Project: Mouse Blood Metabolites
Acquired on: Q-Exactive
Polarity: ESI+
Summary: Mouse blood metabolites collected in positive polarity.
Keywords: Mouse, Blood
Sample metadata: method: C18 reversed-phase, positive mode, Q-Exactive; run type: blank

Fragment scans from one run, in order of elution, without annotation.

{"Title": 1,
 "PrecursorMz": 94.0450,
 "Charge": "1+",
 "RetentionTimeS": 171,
 "ms2": [[54.0346, 1], [62.0245, 1], [67.0550, 6], [71.0293, 100], [72.0281, 18], [80.0345, 28], [81.0340, 4], [91.0011, 10], [91.9997, 10]]}

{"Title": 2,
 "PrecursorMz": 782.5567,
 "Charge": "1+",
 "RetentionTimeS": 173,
 "ms2": [[60.0816, 1], [70.0659, 1], [86.0964, 20], [125.0009, 3], [146.9818, 18], [184.0736, 100], [185.0798, 8], [186.0799, 2], [317.1143, 1], [411.4904, 1], [441.4862, 1], [498.8300, 1], [599.5070, 1], [695.6304, 1]]}

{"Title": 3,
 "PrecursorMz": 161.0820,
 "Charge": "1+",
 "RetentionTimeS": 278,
 "ms2": [[54.0343, 23], [68.0498, 29], [72.0810, 25], [79.0292, 42], [81.0448, 30], [82.0526, 27], [93.0448, 38], [120.0557, 100], [121.0639, 56], [122.0715, 34], [123.0792, 23], [134.0715, 15], [138.0663, 18], [161.0840, 73]]}

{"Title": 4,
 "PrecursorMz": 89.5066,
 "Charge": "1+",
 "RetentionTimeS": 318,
 "ms2": [[55.9348, 5], [56.9652, 6], [57.9352, 9], [71.9405, 3], [72.0811, 5], [72.9373, 39], [74.9375, 2], [74.9978, 6], [77.9989, 4], [84.0031, 2], [84.9458, 3], [86.0065, 4], [87.0041, 100], [88.0042, 46]]}

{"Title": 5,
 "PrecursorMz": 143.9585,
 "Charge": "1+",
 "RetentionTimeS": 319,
 "ms2": [[62.9294, 14], [103.9556, 13], [121.9662, 100]]}

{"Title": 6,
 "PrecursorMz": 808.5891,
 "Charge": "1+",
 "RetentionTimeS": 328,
 "ms2": [[60.0812, 2], [81.0700, 2], [86.0965, 17], [95.0855, 2], [104.1070, 1], [125.0000, 5], [146.9819, 13], [184.0735, 100], [185.0771, 6], [625.5168, 1]]}

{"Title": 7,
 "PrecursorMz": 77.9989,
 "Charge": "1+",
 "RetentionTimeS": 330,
 "ms2": [[52.0187, 100], [52.2827, 5], [55.9350, 7], [61.0115, 10], [63.9986, 27], [69.1218, 6], [72.9373, 67]]}

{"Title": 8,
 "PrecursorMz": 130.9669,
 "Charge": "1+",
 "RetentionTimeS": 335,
 "ms2": [[62.9294, 38], [77.9988, 7], [86.0964, 7], [87.0040, 100], [88.0042, 86], [89.0018, 38], [96.0092, 9], [97.0095, 50], [98.0071, 20], [107.9504, 7], [113.9637, 33], [115.9640, 18], [117.9595, 7], [121.9662, 49]]}

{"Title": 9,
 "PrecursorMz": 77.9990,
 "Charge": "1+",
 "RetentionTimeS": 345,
 "ms2": [[52.0187, 100], [53.0029, 4], [55.0187, 5], [59.1479, 2], [60.0406, 3], [61.0114, 5], [63.3268, 2], [63.9981, 18], [71.9412, 2], [72.9373, 28]]}

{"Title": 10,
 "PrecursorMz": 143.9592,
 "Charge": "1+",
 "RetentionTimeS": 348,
 "ms2": [[62.9294, 13], [103.9555, 13], [121.9662, 100]]}

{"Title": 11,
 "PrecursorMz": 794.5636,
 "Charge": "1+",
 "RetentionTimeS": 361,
 "ms2": [[57.0707, 1], [60.0812, 3], [67.0550, 1], [69.0707, 1], [71.0737, 1], [81.0700, 2], [86.0964, 17], [95.0854, 2], [104.1080, 1], [125.0000, 4], [146.9819, 10], [184.0735, 100], [185.0771, 4]]}

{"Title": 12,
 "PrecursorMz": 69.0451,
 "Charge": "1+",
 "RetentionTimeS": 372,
 "ms2": [[55.0421, 1], [69.0450, 100]]}

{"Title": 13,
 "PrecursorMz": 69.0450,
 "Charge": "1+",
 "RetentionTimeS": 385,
 "ms2": [[55.0421, 2], [69.0450, 100]]}

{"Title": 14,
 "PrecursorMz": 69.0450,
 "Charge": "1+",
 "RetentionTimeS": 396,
 "ms2": [[55.0421, 1], [69.0450, 100]]}

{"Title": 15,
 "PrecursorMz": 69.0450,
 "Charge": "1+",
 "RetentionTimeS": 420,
 "ms2": [[55.0421, 1], [69.0450, 100]]}

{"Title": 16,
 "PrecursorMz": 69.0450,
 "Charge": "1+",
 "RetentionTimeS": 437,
 "ms2": [[55.0421, 1], [69.0450, 100]]}

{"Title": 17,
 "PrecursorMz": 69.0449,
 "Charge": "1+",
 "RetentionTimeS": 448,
 "ms2": [[55.0421, 1], [69.0450, 100]]}

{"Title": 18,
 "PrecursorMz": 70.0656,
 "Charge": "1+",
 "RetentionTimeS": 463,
 "ms2": [[53.0026, 2], [54.0343, 8], [55.0183, 4], [55.0421, 4], [56.0499, 1], [68.0498, 5], [70.0654, 100]]}

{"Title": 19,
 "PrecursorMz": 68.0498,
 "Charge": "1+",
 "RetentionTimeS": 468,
 "ms2": [[52.0187, 3], [53.0026, 1], [53.9978, 1], [54.0218, 1], [54.9380, 7], [55.9348, 20], [56.9652, 6], [57.9351, 1], [65.9926, 1], [66.0342, 1], [68.0498, 100]]}

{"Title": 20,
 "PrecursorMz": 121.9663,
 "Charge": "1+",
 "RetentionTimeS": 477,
 "ms2": [[56.9652, 25], [62.9294, 9], [70.0128, 12], [72.9373, 15], [79.0180, 100], [81.0448, 2], [88.0231, 67], [90.9476, 8], [95.0491, 3], [95.0601, 2], [97.0284, 4], [113.9638, 3], [116.9663, 2], [121.9662, 14]]}
